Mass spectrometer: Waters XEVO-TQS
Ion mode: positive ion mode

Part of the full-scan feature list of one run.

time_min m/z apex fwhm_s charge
9.43 757.931 1.7e7 22 -
9.43 758.187 1.7e7 16 -
9.43 757.995 1.7e7 19 -
9.43 757.867 1.7e7 22 -
9.43 757.739 1.6e7 22 -
9.43 758.251 1.6e7 19 -
9.43 759.019 1.6e7 19 -
9.43 758.955 1.5e7 16 -
9.43 758.763 1.4e7 19 -
9.43 757.611 1.4e7 25 -
9.43 513.737 1.3e7 95 -
9.43 757.547 1.3e7 19 -
9.43 758.379 1.3e7 19 -
9.43 758.635 1.3e7 16 -
9.43 759.211 1.2e7 16 -
9.43 759.275 1.2e7 16 -
9.43 758.315 1.2e7 22 -
9.43 759.851 1.2e7 19 -
9.43 758.507 1.2e7 16 -
9.43 759.787 1.2e7 16 -
9.43 759.723 1.1e7 13 -
9.43 760.171 1.1e7 19 -
9.43 760.107 1.1e7 28 -
9.43 759.595 1.0e7 13 -
9.43 760.043 9.8e6 22 -
9.43 760.235 9.4e6 16 -
9.43 760.299 9.3e6 13 -
9.43 759.467 9.1e6 13 -
9.48 758.123 1.8e7 19 -
9.48 758.059 1.8e7 22 -
9.48 758.699 1.4e7 25 -
9.48 758.827 1.3e7 22 -
9.48 758.571 1.3e7 28 -
9.48 759.147 1.3e7 19 -
9.48 759.083 1.2e7 22 -
9.48 759.979 1.2e7 28 -
9.48 758.891 1.2e7 32 -
9.48 759.915 1.2e7 19 -
9.48 759.339 1.2e7 13 -
9.48 759.403 1.1e7 16 -
9.48 758.443 1.0e7 16 -
9.53 542.350 9.0e6 22 -
9.53 831.922 8.0e6 13 -
9.69 570.067 1.1e7 60 -
9.74 570.387 1.5e7 85 -
9.74 570.451 1.5e7 127 -
9.74 570.323 1.4e7 184 -
9.74 570.579 1.4e7 47 -
9.74 570.515 1.2e7 130 -
9.74 570.195 1.2e7 76 -
9.74 570.003 1.1e7 32 -
9.74 570.771 9.1e6 16 -
9.74 569.939 7.6e6 19 -
9.80 570.259 1.5e7 51 -
9.80 570.643 1.2e7 73 -
9.80 752.362 1.0e7 54 -
9.85 570.131 1.2e7 79 -
9.85 752.426 8.6e6 22 -
9.90 570.707 1.0e7 47 -
9.95 473.922 7.7e6 38 -
10.01 562.065 8.7e6 25 -
10.06 540.110 9.2e6 142 -
10.06 606.168 8.8e6 32 -
10.06 609.561 8.1e6 35 -
10.11 474.050 1.0e7 32 -
10.17 752.298 1.1e7 354 -
10.22 445.693 8.7e6 60 -
10.22 305.692 8.7e6 19 -
10.22 518.154 8.3e6 63 -
10.22 496.582 7.6e6 25 -
10.32 610.009 9.5e6 104 -
10.32 609.753 9.4e6 98 -
10.32 797.871 8.3e6 95 -
10.32 496.454 8.2e6 35 -
10.32 711.270 7.9e6 54 -
10.38 533.645 1.1e7 38 -
10.38 750.378 9.8e6 259 -
10.38 628.251 9.6e6 123 -
10.38 606.488 9.1e6 108 -
10.38 609.817 8.9e6 120 -
10.38 628.187 7.9e6 38 -
10.43 534.605 1.2e7 430 -
10.43 606.232 8.8e6 70 -
10.43 496.134 8.3e6 38 -
10.48 518.538 9.7e6 32 -
10.48 584.661 9.3e6 47 -
10.48 797.935 9.3e6 123 -
10.48 430.201 8.5e6 79 -
10.48 474.562 8.4e6 51 -
10.48 540.046 8.0e6 32 -
10.53 610.073 1.0e7 120 -
10.53 562.001 9.9e6 76 -
10.53 326.626 9.0e6 41 -
10.53 622.746 8.4e6 22 -
10.53 609.625 8.3e6 101 -
10.59 606.296 9.9e6 282 -
10.59 610.137 9.7e6 82 -
10.59 798.447 8.9e6 165 -
10.59 798.575 8.7e6 262 -
10.59 446.525 8.2e6 79 -
10.69 711.270 1.0e7 98 -
10.69 628.315 8.6e6 54 -
10.69 711.334 8.2e6 73 -
10.69 540.686 7.6e6 54 -
10.75 609.689 9.3e6 76 -
10.80 578.708 9.7e6 63 -
10.80 606.168 8.7e6 117 -
10.80 609.497 7.9e6 16 -
10.85 628.379 1.1e7 38 -
10.85 539.982 9.8e6 82 -
10.85 474.626 9.5e6 32 -
10.85 609.945 9.4e6 98 -
10.85 610.265 9.2e6 63 -
10.90 609.881 1.1e7 108 -
10.90 487.941 1.0e7 73 -
10.90 388.592 9.3e6 165 -
10.90 628.571 9.0e6 76 -
10.90 430.457 8.6e6 35 -
10.90 240.586 8.3e6 41 -
10.96 473.922 9.1e6 32 -
10.96 753.770 8.6e6 16 -
11.01 496.454 9.4e6 98 -
11.01 583.893 9.3e6 32 -
11.01 516.682 9.1e6 221 -
11.01 606.552 7.6e6 25 -
11.06 430.265 1.2e7 98 -
11.06 570.195 7.9e6 92 -
11.11 539.918 8.8e6 184 -
11.17 528.332 1.0e7 70 -
11.17 518.538 9.5e6 54 -
11.17 430.137 9.1e6 19 -
11.17 711.398 7.6e6 44 -
11.22 518.154 9.8e6 174 -
11.22 584.085 8.9e6 180 -
11.22 540.046 8.5e6 44 -
11.27 606.232 1.1e7 161 -
11.27 518.474 1.0e7 282 -
11.27 628.507 9.4e6 70 -
11.27 628.443 8.4e6 44 -
11.27 528.140 8.2e6 38 -
11.38 606.424 9.9e6 54 -
11.38 517.898 8.1e6 25 -
11.38 684.066 8.1e6 16 -
11.43 540.174 1.1e7 778 -
11.48 518.090 9.6e6 127 -
11.48 628.379 9.6e6 22 -
11.48 753.834 8.3e6 70 -
11.54 496.326 1.2e7 196 -
11.54 488.517 8.6e6 28 -
11.54 583.893 8.4e6 35 -
11.59 628.315 9.7e6 63 -
11.59 487.941 8.7e6 54 -
11.64 754.538 7.8e6 16 -
11.69 533.645 8.8e6 41 -
11.69 474.562 8.6e6 47 -
11.85 528.588 8.8e6 146 -
11.85 402.676 8.1e6 47 -
11.91 540.750 8.6e6 60 -
11.91 517.834 8.1e6 28 -
11.91 562.705 8.0e6 28 -
11.91 562.578 8.0e6 41 -
11.91 570.579 7.9e6 32 -
11.96 496.198 9.3e6 101 -
11.96 240.586 9.2e6 60 -
12.01 528.524 9.5e6 180 -
12.06 584.917 8.6e6 22 -
12.12 326.626 8.7e6 57 -
12.12 528.652 8.6e6 66 -
12.17 750.378 9.2e6 35 -
12.17 540.686 8.6e6 123 -
12.17 709.477 7.7e6 44 -
12.22 555.088 8.3e6 41 -
12.27 460.543 9.1e6 136 -
12.27 622.746 7.6e6 44 -
12.33 562.065 8.2e6 66 -
12.38 584.021 9.0e6 104 -
12.38 239.754 8.7e6 28 -
12.38 570.387 8.1e6 57 -
12.38 460.608 8.0e6 35 -
12.38 798.575 7.8e6 32 -
12.43 181.303 8.9e6 25 -
12.49 180.727 8.8e6 127 -
12.59 181.175 1.0e7 108 -
12.59 140.329 1.0e7 66 -
12.59 528.204 9.4e6 142 -
12.59 584.725 9.4e6 184 -
12.59 430.457 7.7e6 38 -
12.64 180.919 1.1e7 146 -
12.70 181.111 1.1e7 123 -
12.70 180.855 1.0e7 117 -
12.70 518.538 8.5e6 22 -
12.70 628.699 8.0e6 54 -
12.80 584.789 8.5e6 85 -
12.85 181.239 1.0e7 104 -
12.85 326.626 9.3e6 44 -
12.85 540.814 8.4e6 76 -
12.85 599.063 8.0e6 66 -
12.91 474.562 9.1e6 44 -
12.96 180.983 1.2e7 142 -
12.96 496.454 1.0e7 47 -
12.96 460.543 9.4e6 57 -
12.96 583.957 9.2e6 161 -
13.01 181.047 1.0e7 168 -
13.01 180.791 9.5e6 152 -
13.01 540.750 8.8e6 32 -
13.07 628.315 9.5e6 41 -
13.12 562.129 9.4e6 104 -
13.17 490.565 8.8e6 139 -
13.17 606.552 8.6e6 28 -
13.17 460.608 8.6e6 44 -
13.17 561.937 7.6e6 19 -
13.22 240.586 9.8e6 22 -
13.22 711.270 9.6e6 117 -
13.22 518.538 9.5e6 35 -
13.28 666.656 8.2e6 66 -
13.33 139.561 1.1e7 111 -
13.33 518.602 8.5e6 44 -
13.33 628.571 8.2e6 89 -
13.33 754.538 7.8e6 32 -
13.38 753.834 1.0e7 101 -
13.38 606.488 8.8e6 38 -
13.38 606.040 8.3e6 19 -
13.43 488.325 9.2e6 41 -
13.43 798.063 8.4e6 28 -
13.43 606.104 7.7e6 28 -
13.49 628.315 1.0e7 66 -
13.49 516.746 8.9e6 63 -
13.54 562.193 1.2e7 303 -
13.54 518.026 9.3e6 60 -
13.54 325.921 8.4e6 76 -
13.59 628.507 8.9e6 32 -
13.65 584.149 1.2e7 307 -
13.65 540.878 9.3e6 60 -
13.65 496.198 8.5e6 123 -
13.65 430.265 8.3e6 63 -
13.65 570.195 8.2e6 35 -
13.70 797.935 9.7e6 35 -
13.70 473.986 9.4e6 146 -
13.70 584.917 8.9e6 73 -
13.70 750.378 8.7e6 76 -
13.70 584.853 8.1e6 44 -
13.75 628.187 1.1e7 95 -
13.75 628.827 7.8e6 32 -
13.80 584.597 1.2e7 344 -
13.86 798.447 9.6e6 111 -
13.91 534.669 7.8e6 85 -
13.96 665.696 9.1e6 104 -
14.01 402.676 8.0e6 32 -
14.07 488.389 8.6e6 28 -
14.12 584.085 1.0e7 51 -
14.12 473.922 8.0e6 28 -
14.12 583.893 7.6e6 41 -
14.17 561.937 7.7e6 66 -
14.23 628.379 9.5e6 152 -
14.23 181.175 7.6e6 38 -
14.28 334.820 9.6e6 130 -
14.28 599.191 8.1e6 32 -
14.28 606.616 8.0e6 22 -
14.49 606.488 8.9e6 51 -
14.49 540.622 8.2e6 70 -
